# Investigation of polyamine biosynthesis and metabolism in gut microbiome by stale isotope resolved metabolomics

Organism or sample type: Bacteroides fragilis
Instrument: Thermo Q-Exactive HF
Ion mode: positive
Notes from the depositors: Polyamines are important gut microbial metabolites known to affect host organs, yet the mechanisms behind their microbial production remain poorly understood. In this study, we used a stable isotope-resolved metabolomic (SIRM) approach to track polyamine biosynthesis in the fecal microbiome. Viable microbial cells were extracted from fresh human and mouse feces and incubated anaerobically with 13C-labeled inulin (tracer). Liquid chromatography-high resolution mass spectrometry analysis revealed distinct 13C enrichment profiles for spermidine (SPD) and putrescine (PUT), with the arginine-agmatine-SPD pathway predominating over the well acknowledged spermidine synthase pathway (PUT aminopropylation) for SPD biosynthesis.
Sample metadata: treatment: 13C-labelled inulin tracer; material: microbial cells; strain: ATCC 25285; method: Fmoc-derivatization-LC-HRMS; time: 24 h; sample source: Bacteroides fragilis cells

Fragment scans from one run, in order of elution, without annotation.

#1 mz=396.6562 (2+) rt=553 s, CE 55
mz = [56.9656,69.0343,86.0971,91.0549,107.0860,119.0859,143.0018,161.0122,178.0779,179.0860,180.0891,229.0503,241.0161,241.0538,255.0328,273.0436,312.1028,330.1128]
relInt = [4.5,3.1,4.4,4.1,3.4,100.0,5.8,3.7,49.2,78.4,19.7,2.7,3.9,5.3,2.6,5.4,2.5,4.0]

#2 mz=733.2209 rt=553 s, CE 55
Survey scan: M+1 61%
mz = [165.0701,166.0788,178.0779,179.0858,180.0892,181.0648,223.0207,239.0155,252.9947,255.0105,264.0109,268.9899,269.0259,271.0056,282.0215,287.0002,292.0421,294.0211]
relInt = [100.0,18.3,31.9,84.3,7.7,7.1,10.0,39.1,4.3,12.3,13.7,30.1,35.0,11.4,4.3,11.6,5.8,5.1]

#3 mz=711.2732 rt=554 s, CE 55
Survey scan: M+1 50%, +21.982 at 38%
mz = [56.0503,70.0659,72.0815,84.0815,101.0258,104.0533,116.0707,119.0857,177.0701,178.0779,179.0860,180.0890,189.0056,241.0535,273.0442,304.8718,594.0088]
relInt = [2.7,5.7,4.1,3.7,2.0,2.6,2.2,3.4,2.3,57.2,100.0,12.1,2.1,3.0,3.8,10.4,2.2]

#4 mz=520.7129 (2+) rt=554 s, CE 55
mz = [72.0815,116.0710,165.0699,178.0779,179.0857,180.0890,201.0723,219.0827,241.0535,255.0869,273.0435,280.0819,281.0847,385.1332]
relInt = [9.7,3.8,2.1,35.2,100.0,11.7,4.2,2.1,2.1,7.2,2.1,9.7,2.1,3.1]

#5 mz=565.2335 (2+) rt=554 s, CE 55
mz = [86.0971,119.0858,178.0779,179.0857,180.0891,228.0652,229.0497,253.0541,273.0442,304.8808,312.1017,330.1127,340.0972,358.1070,454.1766,540.2492,568.2454]
relInt = [2.6,6.4,49.0,100.0,11.8,3.0,4.4,2.4,2.2,2.0,6.3,10.9,5.5,2.8,2.7,2.2,3.3]

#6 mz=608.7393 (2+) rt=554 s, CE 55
mz = [86.0971,119.0859,151.0628,166.0865,178.0779,179.0858,180.0891,194.1177,228.0657,229.0498,312.1020,330.1126,340.0972,358.1075,454.1769,540.2499,568.2446]
relInt = [2.0,2.5,2.1,3.2,52.4,100.0,12.4,5.7,3.3,4.7,5.9,9.8,5.2,2.8,3.0,2.9,3.5]

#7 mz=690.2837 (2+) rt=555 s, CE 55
mz = [98.0606,116.0711,158.0664,165.0702,178.0779,179.0857,180.0891,201.0722,219.0822,255.0869,273.0980,280.0820,281.0843,303.0985]
relInt = [2.2,3.5,2.4,2.8,39.8,100.0,11.3,3.8,2.1,8.5,2.0,13.5,2.5,2.4]

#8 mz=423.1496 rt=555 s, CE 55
mz = [84.0814,84.9119,97.0082,122.0033,140.0135,148.0551,160.0550,178.0779,179.0858,180.0891]
relInt = [2.1,2.3,5.2,3.5,6.0,5.0,12.4,37.1,100.0,8.8]

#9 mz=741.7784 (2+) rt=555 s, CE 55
mz = [146.0602,159.0919,165.0701,175.0280,178.0779,179.0857,180.0891,188.0708,215.0492,216.0334,241.0536,253.0538,255.0330,262.0389,271.0642,273.0435,287.0342,396.1117]
relInt = [7.9,2.8,5.6,3.3,32.7,100.0,10.7,6.2,3.2,5.3,9.3,8.4,2.8,2.8,8.2,10.1,2.8,3.0]

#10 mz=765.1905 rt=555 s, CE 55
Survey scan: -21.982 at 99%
mz = [70.0659,104.9083,165.0700,166.0786,178.0779,179.0857,180.0891,239.0153,255.0110,264.0108,268.9901,269.0258,270.9864,271.0055,288.9968,302.9761,304.8748,320.9868]
relInt = [6.3,11.7,43.4,7.6,39.5,100.0,11.4,14.4,5.5,9.0,12.3,17.1,5.0,5.1,12.5,8.1,4.5,4.3]

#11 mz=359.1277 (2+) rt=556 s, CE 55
mz = [56.9656,57.0707,70.0659,88.0763,102.0919,106.0867,175.0281,178.0779,179.0858,180.0892,192.0547,241.0535,253.0539,255.0331,259.0645,271.0646,273.0432,340.3575]
relInt = [7.3,8.9,16.0,25.9,7.6,14.5,6.9,67.0,100.0,11.2,5.6,16.3,15.6,9.8,5.9,12.2,17.1,12.0]

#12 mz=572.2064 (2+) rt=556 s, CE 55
mz = [146.0602,175.0279,178.0779,179.0858,180.0891,188.0708,215.0493,216.0334,234.0439,241.0538,253.0538,255.0331,259.0640,261.0550,262.0390,271.0643,273.0436,287.0338]
relInt = [12.8,5.9,48.1,100.0,13.7,8.2,6.3,9.1,4.4,14.7,10.8,3.9,4.7,5.3,4.5,11.5,16.0,4.1]

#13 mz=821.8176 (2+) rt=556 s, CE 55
mz = [146.0601,165.0702,178.0779,179.0858,180.0891,188.0708,228.0657,229.0496,312.1020,330.1129,340.0972,358.1079,364.0788,365.0821,453.1814,454.1781,540.2493,568.2449]
relInt = [2.8,5.5,46.0,100.0,10.7,3.0,2.4,3.3,4.3,9.9,5.2,2.7,3.2,3.6,2.1,2.8,3.7,8.2]

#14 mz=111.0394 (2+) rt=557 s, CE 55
mz = [52.7647,55.0551,56.7057,65.0395,69.0343,69.0707,70.0659,70.9425,71.5059,71.5475,77.7270,78.9951,83.0496,88.9530,96.5315,105.0036,176.8435,203.3130]
relInt = [17.0,30.0,19.8,17.3,32.3,37.7,23.5,25.2,17.5,16.8,17.3,28.5,21.4,16.6,21.6,17.2,20.6,100.0]

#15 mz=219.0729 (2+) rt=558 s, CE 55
mz = [61.7948,71.7467,81.4905,165.0706,178.0780,179.0859,180.0894,183.0333,192.0335,194.0488,202.9881,210.0442,219.0708,241.0553,264.1514,304.8628,304.8832,317.2521]
relInt = [6.3,6.2,5.8,6.3,53.4,100.0,8.9,5.9,74.5,6.5,36.8,20.3,6.7,7.5,6.0,10.5,12.8,5.5]

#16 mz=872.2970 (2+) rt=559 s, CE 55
mz = [132.0810,144.0809,146.0602,159.0918,178.0778,179.0858,180.0890,188.0708,215.0493,216.0334,218.0490,233.0599,234.0439,259.0392,261.0548,262.0389,287.0341,305.0445]
relInt = [7.4,7.8,38.9,14.0,51.1,100.0,14.5,32.5,33.7,49.1,11.4,8.6,20.4,12.7,12.7,23.5,22.7,14.1]

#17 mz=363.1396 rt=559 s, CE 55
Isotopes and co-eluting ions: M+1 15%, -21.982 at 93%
mz = [77.8874,79.9868,142.0657,143.0732,145.9818,165.0700,177.1337,178.0781,179.0861,180.0892,181.0922,198.1541,304.8657]
relInt = [5.4,6.3,5.8,6.6,5.6,60.2,5.7,41.9,100.0,39.4,14.0,5.7,24.6]

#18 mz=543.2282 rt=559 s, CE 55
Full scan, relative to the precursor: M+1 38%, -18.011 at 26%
mz = [119.0859,130.0654,178.0779,179.0858,180.0889,217.0888,218.0932,231.1044,232.1122,233.1156,244.1121,245.1201,246.1278,247.1352,248.1424,258.1281,270.2430,304.1338]
relInt = [7.4,3.6,18.3,30.5,3.1,43.5,3.1,48.9,73.7,7.9,4.2,3.3,100.0,28.2,4.2,10.1,5.0,4.1]

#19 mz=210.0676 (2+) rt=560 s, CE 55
mz = [56.9656,84.9603,99.9712,126.0229,128.0384,144.0333,146.0490,153.0700,156.0332,174.0440,178.0779,179.0858,180.0890,181.0649,182.0685,192.0545,210.0652]
relInt = [32.6,2.1,2.0,2.5,3.5,6.4,10.9,2.2,8.6,9.3,54.2,100.0,15.9,5.8,2.2,5.9,3.5]

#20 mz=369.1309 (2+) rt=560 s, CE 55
mz = [56.9656,86.0971,121.0650,126.0230,129.1024,144.0331,146.0491,156.0332,174.0441,178.0779,179.0858,180.0891,192.0544,210.0651,241.0537,271.0643,273.0435,304.8742]
relInt = [10.5,2.9,3.8,2.7,3.4,4.3,4.0,3.3,5.9,53.3,100.0,19.3,14.7,15.0,3.5,2.1,5.1,6.7]

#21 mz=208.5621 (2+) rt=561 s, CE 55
mz = [107.0495,121.0649,125.0713,131.7583,141.0659,146.0605,149.0600,152.0622,153.0701,165.0703,178.0777,179.0862,180.0809,180.0889,181.0650,192.0334,205.8874,304.8722]
relInt = [13.0,3.8,3.6,3.1,4.0,3.3,3.0,8.3,29.5,3.7,43.6,49.3,3.1,8.7,100.0,17.6,4.9,5.7]

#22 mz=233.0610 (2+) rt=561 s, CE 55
mz = [56.9656,107.0496,130.0654,131.0687,132.0810,159.0919,160.0951,171.0638,178.0779,179.0859,180.0891,186.0746,192.0331,215.0494,241.0537,243.0444,261.0550,273.0434]
relInt = [7.6,12.3,42.4,6.9,6.3,10.2,6.0,7.0,70.2,100.0,17.7,19.1,6.3,11.0,14.0,19.5,18.7,14.1]

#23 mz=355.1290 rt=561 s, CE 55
mz = [116.0346,178.0779,179.0858,180.0890,282.1031,310.0974]
relInt = [2.5,39.8,100.0,9.4,2.6,4.7]

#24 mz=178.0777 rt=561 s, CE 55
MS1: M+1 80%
mz = [152.0621,176.0623,178.0776]
relInt = [0.7,0.7,100.0]

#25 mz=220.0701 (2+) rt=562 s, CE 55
mz = [56.9656,121.0651,163.0069,165.0224,174.0246,178.0779,179.0859,180.0890,181.0175,183.0332,192.0334,193.0368,194.0492,201.0435,210.0440,211.0472,212.0598,233.0601]
relInt = [2.8,2.8,2.4,2.2,4.8,58.5,100.0,12.9,2.3,4.7,80.3,6.6,11.6,3.8,30.5,2.1,6.3,3.8]

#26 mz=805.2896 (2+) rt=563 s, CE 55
mz = [121.0651,146.0602,178.0778,179.0858,180.0890,188.0708,215.0493,216.0334,218.0491,233.0599,234.0439,243.0443,259.0393,261.0549,262.0389,280.0494,287.0340,305.0446]
relInt = [19.9,7.1,50.1,100.0,14.6,6.5,23.3,34.8,8.3,8.5,18.1,5.0,10.1,12.5,15.6,5.9,13.1,10.3]

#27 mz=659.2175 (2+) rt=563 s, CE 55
mz = [118.0654,146.0602,159.0919,178.0779,179.0858,180.0891,188.0708,215.0493,216.0334,218.0491,233.0600,234.0439,259.0393,261.0548,262.0390,280.0495,287.0341,305.0445]
relInt = [6.6,26.5,9.6,52.2,100.0,12.2,20.4,24.6,36.5,8.6,8.3,18.2,10.4,10.9,17.8,5.8,10.7,7.7]

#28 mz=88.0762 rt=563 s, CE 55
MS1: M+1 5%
mz = [70.0659,71.0499,88.0763]
relInt = [1.4,1.2,100.0]

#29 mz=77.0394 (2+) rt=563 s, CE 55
mz = [50.0160,51.0238,53.0395,77.0393,95.0497,105.0453]
relInt = [25.8,100.0,14.2,49.5,73.4,15.8]

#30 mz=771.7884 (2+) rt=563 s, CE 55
mz = [121.0651,178.0779,179.0858,180.0891,192.0333,215.0493,216.0334,217.0651,218.0489,233.0601,234.0439,243.0441,259.0393,261.0549,262.0390,279.0654,287.0342,305.0446]
relInt = [31.1,44.1,100.0,10.1,6.3,18.8,24.4,5.3,5.8,6.3,11.0,4.7,5.2,19.5,10.9,4.6,8.3,5.2]

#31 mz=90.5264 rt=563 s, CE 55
mz = [61.0328,61.0645,61.0841,65.0394,65.9128,66.0335]
relInt = [4.1,3.5,3.7,100.0,5.0,3.1]

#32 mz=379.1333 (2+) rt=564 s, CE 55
mz = [56.9656,177.0698,178.0778,179.0858,180.0890,192.0333,193.0375,194.0490,195.0526,210.0439,212.0595,235.0752,238.0388,241.0537,242.0569,259.0643,273.0431,274.0463]
relInt = [2.6,2.2,61.5,100.0,11.6,23.6,2.1,39.1,2.9,9.9,23.5,4.0,3.4,5.2,2.1,2.3,6.5,2.2]

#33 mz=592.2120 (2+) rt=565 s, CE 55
mz = [121.0651,178.0779,179.0858,180.0890,192.0334,203.6134,206.0492,215.0494,216.0335,217.0653,218.0490,233.0598,234.0440,259.0391,261.0549,262.0392,279.0663,287.0342]
relInt = [23.4,50.2,100.0,12.1,7.8,3.6,3.5,16.9,17.2,6.0,3.9,6.1,9.2,3.5,18.7,7.1,4.5,4.3]

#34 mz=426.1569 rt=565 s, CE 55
mz = [118.0654,130.0652,132.0809,144.0808,146.0600,159.0917,170.0600,178.0776,179.0852,188.0706]
relInt = [9.2,4.7,6.2,6.3,28.3,9.9,3.8,41.1,100.0,12.4]

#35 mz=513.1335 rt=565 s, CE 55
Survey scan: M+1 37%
mz = [56.9656,102.0918,171.9920,178.0779,179.0858,180.0891,190.0025,192.0333,195.0081,202.1894,208.0131,210.0440,213.0185,231.0290,238.0382,241.0537,255.2321,273.0429]
relInt = [49.3,3.2,19.2,34.5,60.9,6.0,100.0,7.1,3.6,6.2,24.2,3.8,16.4,3.1,4.4,4.4,2.7,4.3]

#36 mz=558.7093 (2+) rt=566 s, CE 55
mz = [120.0813,178.0779,179.0858,180.0891,192.0334,192.0542,194.0491,195.0526,210.0440,212.0596,220.0285,235.0757,238.0389,256.0491]
relInt = [2.3,55.4,100.0,11.2,20.7,2.3,45.7,2.7,7.7,25.0,2.1,5.2,6.1,2.6]

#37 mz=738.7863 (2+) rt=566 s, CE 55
mz = [178.0778,179.0858,180.0890,192.0333,194.0490,195.0526,210.0439,212.0596,235.0755,238.0387,241.0537,242.0569,253.0539,256.0494,271.0643,273.0435,274.0468,360.1274]
relInt = [58.8,100.0,14.7,21.4,54.0,4.4,7.4,25.4,6.5,6.5,7.2,2.8,4.0,3.4,4.4,8.4,3.8,4.3]

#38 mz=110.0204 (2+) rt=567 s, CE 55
mz = [55.0551,60.5007,63.5709,67.0550,68.4532,68.9528,68.9828,69.0706,75.6129,81.0706,86.9934,96.5314,99.8690,100.0248,105.0036,105.5367,151.3410,157.5308]
relInt = [21.8,20.2,26.7,75.2,30.9,100.0,23.5,45.1,20.4,52.1,43.1,41.0,22.5,67.2,97.2,20.4,21.1,25.8]

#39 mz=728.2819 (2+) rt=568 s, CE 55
mz = [121.0651,175.0280,178.0779,179.0858,180.0891,190.0025,192.0334,192.0545,194.0490,210.0651,212.0596,241.0538,253.0538,255.0332,259.0643,271.0643,273.0436,291.0539]
relInt = [27.0,5.3,47.5,100.0,13.6,3.4,5.4,5.7,11.8,4.6,6.5,12.2,10.8,4.0,4.2,10.7,13.8,3.6]

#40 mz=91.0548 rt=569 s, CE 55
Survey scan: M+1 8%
mz = [65.0394,66.9553,79.0249,91.0548]
relInt = [18.5,0.8,0.8,100.0]

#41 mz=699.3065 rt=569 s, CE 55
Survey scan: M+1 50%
mz = [70.0659,72.0816,91.0548,93.0705,103.0548,116.0710,121.0652,178.0779,179.0858,180.0890]
relInt = [2.3,3.3,2.4,4.7,2.8,2.3,42.6,39.0,100.0,8.0]

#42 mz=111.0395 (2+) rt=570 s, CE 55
mz = [63.4539,65.9498,65.9624,68.5921,68.6218,69.0705,70.9425,71.4792,74.4424,74.4832,77.6684,77.7975,81.3860,96.5315,121.8843,147.5291,190.6428,204.2604]
relInt = [24.6,24.9,32.6,28.3,27.8,41.5,29.7,27.0,26.5,28.3,26.5,27.2,25.7,70.8,24.6,25.4,24.8,100.0]

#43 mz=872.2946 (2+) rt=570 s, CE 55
mz = [146.0602,159.0919,171.9918,178.0779,179.0857,180.0891,188.0708,190.0024,215.0493,216.0334,218.0491,233.0599,234.0439,259.0392,261.0548,262.0389,287.0341,305.0446]
relInt = [33.1,12.4,7.8,48.5,100.0,9.5,31.7,30.3,28.4,42.4,9.5,8.3,17.7,10.8,10.6,18.6,19.3,12.5]

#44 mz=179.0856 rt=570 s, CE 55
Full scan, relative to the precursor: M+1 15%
mz = [177.0701,179.0860]
relInt = [2.8,100.0]

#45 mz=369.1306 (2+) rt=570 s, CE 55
mz = [56.9656,86.0971,121.0651,126.0228,129.1026,144.0335,146.0490,156.0335,174.0445,178.0779,179.0859,180.0891,192.0545,202.8273,210.0650,215.0709,241.0541,273.0440]
relInt = [7.6,4.7,3.7,2.1,2.8,3.1,3.8,2.0,3.2,51.1,100.0,21.6,14.3,4.0,10.7,2.1,2.5,3.7]

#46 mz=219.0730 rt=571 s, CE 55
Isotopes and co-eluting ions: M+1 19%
mz = [56.9657,121.0651,121.1015,163.0065,165.0227,174.0249,178.0779,179.0857,181.0176,183.0333,192.0334,194.0491,195.9586,201.0439,203.1434,210.0441,212.0596,213.9689]
relInt = [5.7,2.4,2.3,4.1,3.7,6.3,82.7,100.0,4.3,9.3,91.1,10.0,2.4,6.6,9.2,32.0,5.0,2.9]

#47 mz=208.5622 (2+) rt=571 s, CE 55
mz = [56.6563,84.6231,91.0549,107.0497,121.0653,149.0602,152.0625,153.0700,165.0000,165.0700,178.0779,179.0861,180.0894,181.0649,191.0856,192.0335,304.8699,371.0881]
relInt = [4.2,4.1,4.9,21.7,4.6,5.3,6.1,37.6,6.2,4.9,56.3,65.1,18.3,100.0,5.0,21.7,7.9,3.9]

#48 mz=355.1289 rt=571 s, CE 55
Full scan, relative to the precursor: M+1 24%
mz = [116.0346,178.0779,179.0858,180.0890,203.9496,304.8758]
relInt = [2.1,40.7,100.0,7.6,2.6,2.6]

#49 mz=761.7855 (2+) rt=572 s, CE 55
mz = [121.0651,165.0700,178.0778,179.0857,180.0891,215.0493,216.0334,218.0491,234.0440,241.0536,253.0537,259.0394,261.0548,262.0390,271.0643,273.0433,287.0339,305.0449]
relInt = [21.8,3.5,44.7,100.0,11.4,10.4,12.8,3.4,7.9,6.3,5.7,3.5,7.2,6.9,6.2,8.4,5.6,4.0]

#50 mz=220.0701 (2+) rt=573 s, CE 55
mz = [56.9657,121.0652,163.0068,165.0228,174.0247,178.0779,179.0859,180.0891,181.0169,183.0332,192.0333,193.0370,194.0490,201.0434,210.0440,212.0594,233.0598]
relInt = [2.1,2.9,2.6,2.5,6.9,61.3,100.0,13.2,2.4,5.4,82.1,5.4,12.5,4.2,30.8,6.8,2.8]

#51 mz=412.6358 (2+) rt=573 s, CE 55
mz = [121.0652,133.0762,174.0231,178.0779,179.0858,180.0891,192.0334,206.0493,215.0493,216.0330,217.0651,233.0601,234.0439,235.0765,261.0548,279.0653,284.0710]
relInt = [6.2,6.4,4.8,51.2,100.0,11.0,8.9,3.1,8.5,4.3,6.0,3.2,2.7,3.0,13.3,3.4,2.9]

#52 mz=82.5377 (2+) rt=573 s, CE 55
mz = [55.0551,56.9656,58.5055,60.9585,62.9931,67.5107,68.1656,71.0278,71.0298,72.0286,76.5158,79.0187,80.0351,80.0582,82.5378,84.1908,100.0249,148.0517]
relInt = [23.6,100.0,7.8,6.5,4.1,18.9,4.5,4.9,30.9,5.2,14.3,5.9,11.4,4.5,7.9,4.3,11.1,4.3]

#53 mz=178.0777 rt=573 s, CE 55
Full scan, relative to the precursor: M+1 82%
mz = [152.0621,176.0623,178.0776]
relInt = [0.7,0.7,100.0]

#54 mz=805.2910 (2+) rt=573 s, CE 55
mz = [121.0651,146.0602,178.0779,179.0858,180.0891,188.0709,215.0493,216.0335,218.0490,233.0598,234.0440,259.0394,261.0549,262.0389,273.0433,280.0493,287.0342,305.0446]
relInt = [20.3,7.1,52.4,100.0,11.0,6.3,23.6,36.4,9.5,9.0,19.8,9.8,13.0,17.8,7.9,7.4,13.6,11.2]

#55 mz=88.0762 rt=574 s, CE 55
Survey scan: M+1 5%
mz = [65.8942,70.0661,72.0451,74.1018,80.8985,88.0764]
relInt = [0.6,0.7,0.6,0.6,0.7,100.0]

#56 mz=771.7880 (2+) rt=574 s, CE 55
mz = [121.0651,178.0779,179.0858,180.0891,192.0333,215.0493,216.0335,218.0491,233.0602,234.0441,243.0446,259.0394,261.0550,262.0391,279.0655,284.0709,287.0340,305.0451]
relInt = [31.5,47.7,100.0,11.3,6.4,19.5,23.3,5.5,5.8,11.8,4.6,6.2,21.0,10.3,6.4,4.3,8.0,5.6]

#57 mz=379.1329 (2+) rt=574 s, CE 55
mz = [178.0779,179.0859,180.0891,192.0333,194.0491,195.0526,202.7052,210.0440,212.0596,220.0290,235.0756,238.0386,241.0535,273.0435,304.8727]
relInt = [70.2,100.0,13.1,30.1,47.5,3.2,3.4,13.3,26.0,2.2,4.3,4.7,5.6,6.6,3.2]

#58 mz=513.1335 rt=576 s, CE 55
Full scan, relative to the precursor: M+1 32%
mz = [56.9657,121.0652,171.9920,178.0780,179.0860,180.0892,190.0026,191.0060,192.0336,194.0491,195.0085,202.1904,208.0131,210.0442,213.0186,238.0387,241.0540,273.0439]
relInt = [53.5,2.5,19.5,36.3,57.6,5.9,100.0,2.6,8.5,2.8,3.7,7.0,22.6,3.1,16.1,4.1,4.6,4.9]

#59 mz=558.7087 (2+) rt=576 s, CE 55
mz = [120.0811,178.0779,179.0859,180.0891,192.0335,192.0545,194.0492,195.0530,210.0441,212.0597,235.0758,238.0388,256.0495,273.0431]
relInt = [3.6,51.4,100.0,13.5,15.6,2.5,37.3,2.3,6.9,21.0,5.6,5.8,3.1,2.1]

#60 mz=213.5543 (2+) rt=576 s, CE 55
mz = [56.9656,72.0815,84.9604,107.0496,177.0227,178.0779,179.0860,180.0892,190.0022,203.8898,203.9015,204.0335,222.0440,223.0475,227.0497,240.0542,245.0598,304.8760]
relInt = [26.0,2.1,4.1,3.3,2.3,83.2,100.0,17.9,3.8,2.8,3.1,22.9,70.7,4.1,3.5,8.7,7.1,3.8]

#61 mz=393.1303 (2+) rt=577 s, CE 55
mz = [56.9656,121.0650,165.0701,176.0386,177.0227,178.0542,178.0779,179.0859,180.0892,196.0646,201.0441,204.0333,205.0767,222.0440,240.0543,241.0538,245.0607,273.0436]
relInt = [16.1,3.9,5.4,5.6,2.6,12.4,59.3,100.0,12.1,4.5,2.4,3.6,3.4,18.7,8.6,5.1,2.8,5.6]

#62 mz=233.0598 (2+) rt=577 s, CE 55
mz = [56.9656,91.0548,98.0606,107.0496,115.0871,130.0654,178.0779,179.0858,180.0891,204.0335,215.0494,222.0440,240.0545,241.0536,243.0441,245.0601,261.0549,273.0435]
relInt = [11.3,41.7,20.1,7.3,6.6,15.6,63.4,100.0,7.8,14.3,4.6,38.5,5.0,6.2,6.7,4.9,9.3,5.6]

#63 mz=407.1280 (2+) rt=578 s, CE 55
mz = [56.9656,165.0703,176.0382,177.0226,178.0544,178.0779,179.0859,180.0891,195.0332,220.0283,222.0440,240.0544,241.0536,253.0539,255.0331,259.0645,266.0337,273.0436]
relInt = [9.4,6.0,3.4,12.5,3.7,67.2,100.0,14.4,4.3,6.8,7.7,3.9,11.1,4.4,3.8,3.7,3.7,11.5]

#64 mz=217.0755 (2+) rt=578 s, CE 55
mz = [56.9656,99.9712,117.9813,138.9948,158.0491,160.0647,170.0491,177.0700,178.0779,179.0859,180.0892,188.0595,206.0701,304.8651]
relInt = [32.4,2.2,2.2,3.2,6.7,8.1,4.6,3.2,53.7,100.0,14.3,9.4,3.2,3.1]

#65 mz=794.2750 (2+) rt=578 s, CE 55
mz = [120.0811,176.0385,177.0225,178.0779,179.0857,180.0891,195.0331,220.0283,222.0440,241.0536,248.0232,253.0538,255.0330,259.0643,266.0338,271.0643,273.0435,426.1017]
relInt = [32.5,5.5,16.4,51.6,100.0,9.6,6.8,10.9,7.1,15.3,7.0,8.8,6.4,4.7,11.1,8.4,16.8,5.5]

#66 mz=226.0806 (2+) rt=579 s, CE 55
mz = [56.9656,65.8163,86.0970,93.0705,94.0739,165.0700,178.0781,179.0862,180.0890,204.0087,204.0336,206.0668,206.0839,207.0686,222.0440,240.0547,245.0604,304.8700]
relInt = [62.1,7.4,8.5,11.6,8.4,8.1,59.0,80.4,11.5,10.6,25.1,27.8,7.6,8.3,100.0,13.3,13.3,42.1]

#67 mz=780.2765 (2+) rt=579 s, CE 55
mz = [120.0811,121.0651,177.0225,178.0779,179.0858,180.0891,189.0437,195.0331,220.0284,241.0536,248.0233,253.0538,255.0331,259.0645,266.0339,271.0643,273.0436,274.0472]
relInt = [26.4,8.5,17.7,44.5,100.0,11.2,6.9,7.7,12.6,27.6,5.5,16.3,8.9,8.2,9.6,14.5,29.4,5.3]

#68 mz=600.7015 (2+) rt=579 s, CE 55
mz = [120.0811,176.0385,177.0225,178.0779,179.0858,180.0891,195.0331,220.0283,222.0440,223.0279,241.0535,248.0234,253.0538,255.0332,259.0644,266.0338,271.0643,273.0436]
relInt = [29.4,4.6,17.0,54.3,100.0,12.0,6.9,10.8,8.1,4.2,15.7,5.8,7.7,6.5,4.5,8.9,6.8,17.0]

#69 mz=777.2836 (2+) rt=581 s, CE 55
mz = [120.0811,121.0844,176.0385,177.0225,178.0779,179.0858,180.0891,220.0283,222.0438,241.0535,248.0232,253.0537,255.0330,259.0641,266.0338,271.0643,273.0435,426.1015]
relInt = [29.8,5.0,3.9,12.1,53.1,100.0,18.8,7.8,5.9,16.6,4.3,10.4,6.7,4.5,8.6,9.3,17.5,4.0]

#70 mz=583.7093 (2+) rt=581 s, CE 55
mz = [120.0811,177.0225,178.0779,179.0858,180.0891,189.0436,195.0331,220.0285,222.0439,241.0536,248.0232,253.0537,255.0331,259.0644,266.0336,271.0643,273.0435,291.0541]
relInt = [17.4,8.8,46.4,100.0,11.9,4.8,4.4,6.0,5.3,14.7,2.8,8.2,5.5,4.2,4.6,8.1,15.1,3.5]

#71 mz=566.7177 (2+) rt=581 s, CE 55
mz = [86.0971,120.0811,177.0225,178.0779,179.0858,180.0891,189.0437,207.0541,220.0285,223.0439,241.0537,253.0538,255.0331,259.0644,266.0342,271.0643,273.0436,291.0546]
relInt = [4.9,7.7,4.6,48.3,100.0,12.1,10.5,4.6,3.0,2.7,15.0,10.1,5.0,4.4,2.5,11.9,15.8,3.9]

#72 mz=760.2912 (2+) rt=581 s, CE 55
mz = [120.0811,177.0224,178.0779,179.0858,180.0891,189.0436,195.0331,207.0541,220.0283,222.0440,241.0536,248.0233,253.0537,255.0331,259.0645,266.0341,271.0643,273.0435]
relInt = [15.5,8.3,51.5,100.0,14.0,8.6,3.5,3.5,6.4,4.4,16.5,3.5,12.6,5.9,5.5,4.9,12.2,17.8]

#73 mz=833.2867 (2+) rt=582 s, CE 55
mz = [120.0811,146.0602,159.0919,177.0225,178.0779,179.0858,180.0891,188.0708,215.0494,216.0334,218.0491,234.0438,241.0534,261.0551,262.0390,273.0435,287.0340,305.0447]
relInt = [7.4,20.3,7.3,6.1,53.7,100.0,14.5,17.0,14.2,21.6,5.8,10.4,6.9,6.7,10.6,7.0,8.5,6.7]

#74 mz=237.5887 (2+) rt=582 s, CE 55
mz = [56.9656,142.0541,158.0491,160.0647,170.0491,178.0779,179.0858,180.0891,188.0596,206.0703,224.0808]
relInt = [25.9,2.2,6.3,8.6,6.0,36.1,100.0,14.6,11.3,4.9,2.4]
